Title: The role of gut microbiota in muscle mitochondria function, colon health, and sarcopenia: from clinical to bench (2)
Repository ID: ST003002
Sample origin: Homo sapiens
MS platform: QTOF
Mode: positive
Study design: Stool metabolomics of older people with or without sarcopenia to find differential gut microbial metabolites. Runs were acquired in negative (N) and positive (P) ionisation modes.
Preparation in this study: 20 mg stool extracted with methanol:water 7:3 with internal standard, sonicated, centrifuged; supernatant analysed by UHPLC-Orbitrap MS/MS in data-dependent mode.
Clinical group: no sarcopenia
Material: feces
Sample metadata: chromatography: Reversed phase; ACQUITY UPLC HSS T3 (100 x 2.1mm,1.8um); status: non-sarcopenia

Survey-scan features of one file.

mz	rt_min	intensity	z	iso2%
240.987	8.45	2.9e2	-	-
385.341	8.46	3.6e2	-	-
158.964	8.46	3.4e2	-	-
476.274	8.49	4.8e2	-	-
320.228	8.49	4.2e2	-	-
468.368	8.49	3.5e2	-	-
398.326	8.49	9.5e2	-	-
158.997	8.49	2.9e2	-	-
414.236	8.50	7.6e2	-	-
351.214	8.51	4.3e2	-	-
570.915	8.51	2.4e2	-	-
291.193	8.53	3.7e2	-	-
262.982	8.54	6.9e2	-	-
496.339	8.58	3.7e2	-	-
338.968	8.59	4.0e2	-	-
251.200	8.59	2.5e2	-	-
229.140	8.59	4.1e2	-	-
80.948	8.61	3.7e2	-	-
445.331	8.64	4.4e2	-	-
157.975	8.65	8.1e2	-	-
475.341	8.65	3.0e2	-	-
498.255	8.68	4.6e2	-	-
441.336	8.68	3.2e2	-	-
492.244	8.69	4.7e2	-	-
907.574	8.69	4.5e2	-	-
468.369	8.69	4.0e2	-	-
459.347	8.69	3.0e2	-	-
459.270	8.70	3.5e2	-	-
448.342	8.77	4.1e2	-	-
298.246	8.77	3.6e2	-	-
104.108	8.77	3.0e2	-	-
411.357	8.78	4.1e2	-	-
443.352	8.78	8.5e2	-	-
425.342	8.78	6.8e2	-	-
291.193	8.79	3.5e2	-	-
338.968	8.80	3.0e2	-	-
332.331	8.81	3.3e2	-	-
337.235	8.82	9.2e2	-	-
600.416	8.83	4.0e2	-	-
444.360	8.84	2.9e2	-	-
470.384	8.90	3.9e2	-	-
296.258	8.91	4.5e2	-	-
318.240	8.92	3.8e2	-	-
89.060	8.93	3.8e2	-	-
480.308	8.98	4.4e2	-	-
570.916	8.98	2.5e2	-	-
335.219	8.99	4.5e2	-	-
431.352	9.01	3.2e2	-	-
367.284	9.03	6.2e2	-	-
389.266	9.03	4.4e2	-	-
298.246	9.04	3.2e2	-	-
581.275	9.05	6.7e2	-	-
452.321	9.07	6.3e2	-	-
457.277	9.07	5.8e2	-	-
293.210	9.07	4.8e2	-	-
186.119	9.08	2.8e2	-	-
317.208	9.14	3.6e2	-	-
373.274	9.17	5.0e2	-	-
295.226	9.18	5.6e2	-	-
89.060	9.18	3.3e2	-	-
320.228	9.19	3.6e2	-	-
229.140	9.23	3.9e2	-	-
80.948	9.25	4.6e2	-	-
207.159	9.25	3.6e2	-	-
501.355	9.28	6.4e2	-	-
529.889	9.28	5.5e2	-	-
579.421	9.28	5.5e2	-	-
425.342	9.28	4.1e2	-	-
322.274	9.28	5.0e2	-	-
293.211	9.29	2.5e2	-	-
228.129	9.30	6.3e2	-	-
158.964	9.31	3.8e2	-	-
281.171	9.33	3.7e2	-	-
470.384	9.36	7.3e2	-	-
532.336	9.36	7.1e2	-	-
395.277	9.36	3.0e2	-	-
351.214	9.39	2.9e2	-	-
497.323	9.40	6.8e2	-	-
320.229	9.44	3.8e2	-	-
330.335	9.44	3.3e2	-	-
89.060	9.46	3.7e2	-	-
223.170	9.47	8.3e2	-	-
107.967	9.48	7.4e2	-	-
94.041	9.50	3.6e2	-	-
385.346	9.51	3.0e2	-	-
570.915	9.53	3.7e2	-	-
229.140	9.54	4.3e2	-	-
186.119	9.55	3.1e2	-	-
149.023	9.57	9.3e2	-	-
301.141	9.57	8.0e2	-	-
279.159	9.57	6.6e2	-	-
173.133	9.57	8.8e2	-	-
464.336	9.58	6.9e2	-	-
477.332	9.58	6.6e2	-	-
225.163	9.58	5.5e2	-	-
267.174	9.58	5.0e2	-	-
243.174	9.59	7.2e2	-	-
159.117	9.59	3.2e2	-	-
482.403	9.59	2.3e2	-	-
158.964	9.67	4.8e2	-	-
385.346	9.67	3.9e2	-	-
207.159	9.67	3.3e2	-	-
314.268	9.67	3.2e2	-	-
351.214	9.71	2.5e2	-	-
517.348	9.72	3.9e2	-	-
295.226	9.72	3.7e2	-	-
359.294	9.74	6.8e2	-	-
482.404	9.74	3.1e2	-	-
429.376	9.74	2.8e2	-	-
501.354	9.76	3.4e2	-	-
158.964	9.76	2.8e2	-	-
94.041	9.77	3.8e2	-	-
267.174	9.79	3.2e2	-	-
173.132	9.80	3.4e2	-	-
335.220	9.81	5.9e2	-	-
923.582	9.81	4.1e2	-	-
489.260	9.82	4.1e2	-	-
482.404	9.82	2.7e2	-	-
349.273	9.82	5.9e2	-	-
526.431	9.82	3.6e2	-	-
352.246	9.85	4.0e2	-	-
645.500	9.86	3.6e2	-	-
481.292	9.86	3.4e2	-	-
461.362	9.87	2.5e2	-	-
501.355	9.89	3.8e2	-	-
158.964	9.89	3.7e2	-	-
295.226	9.91	3.2e2	-	-
101.950	9.92	3.3e2	-	-
457.285	9.92	2.5e2	-	-
570.915	9.96	2.7e2	-	-
89.060	9.98	2.6e2	-	-
688.519	9.99	4.5e2	-	-
644.493	10.00	8.2e2	-	-
385.347	10.00	4.8e2	-	-
524.370	10.01	5.7e2	-	-
461.362	10.01	3.3e2	-	-
446.370	10.01	3.6e2	-	-
579.259	10.06	3.5e2	-	-
605.422	10.06	3.4e2	-	-
316.285	10.09	5.0e2	-	-
601.471	10.09	3.8e2	-	-
561.397	10.10	5.4e2	-	-
513.419	10.10	5.0e2	-	-
94.041	10.10	3.4e2	-	-
517.371	10.11	6.5e2	-	-
355.281	10.11	7.2e2	-	-
455.333	10.11	6.7e2	-	-
557.444	10.11	5.3e2	-	-
485.323	10.12	5.1e2	-	-
89.060	10.13	3.2e2	-	-
469.392	10.14	5.8e2	-	-
445.331	10.14	3.9e2	-	-
305.245	10.16	4.7e2	-	-
239.149	10.16	3.0e2	-	-
279.233	10.17	3.4e2	-	-
408.376	10.18	4.7e2	-	-
430.322	10.19	3.9e2	-	-
151.097	10.19	3.0e2	-	-
195.123	10.20	3.0e2	-	-
341.266	10.21	3.7e2	-	-
461.361	10.21	3.6e2	-	-
380.337	10.21	9.8e2	-	-
385.346	10.21	5.3e2	-	-
385.292	10.22	8.7e2	-	-
618.426	10.22	5.2e2	-	-
501.354	10.23	8.6e2	-	-
346.310	10.24	3.3e2	-	-
557.291	10.25	3.6e2	-	-
579.273	10.26	3.6e2	-	-
297.242	10.30	4.1e2	-	-
80.948	10.31	3.9e2	-	-
336.325	10.35	5.5e2	-	-
376.319	10.35	4.0e2	-	-
469.329	10.35	3.7e2	-	-
419.315	10.36	4.5e2	-	-
295.240	10.36	4.0e2	-	-
429.332	10.36	4.6e2	-	-
560.368	10.41	4.3e2	-	-
374.304	10.42	6.8e2	-	-
279.232	10.42	4.1e2	-	-
601.420	10.45	5.2e2	-	-
537.249	10.46	9.3e2	1	-
223.206	10.47	4.0e2	-	-
229.140	10.48	3.5e2	-	-
525.366	10.51	8.9e2	-	-
746.560	10.52	4.7e2	-	-
702.535	10.53	8.8e2	-	-
618.426	10.53	4.4e2	-	-
433.331	10.55	3.3e2	-	-
429.329	10.56	3.5e2	-	-
279.232	10.56	3.1e2	-	-
336.326	10.57	5.5e2	-	-
427.303	10.57	4.6e2	-	-
455.313	10.57	3.8e2	-	-
94.041	10.58	3.2e2	-	-
703.538	10.58	2.9e2	-	-
619.437	10.60	6.2e2	-	-
89.060	10.60	2.8e2	-	-
659.512	10.60	5.6e2	-	-
663.461	10.61	4.3e2	-	-
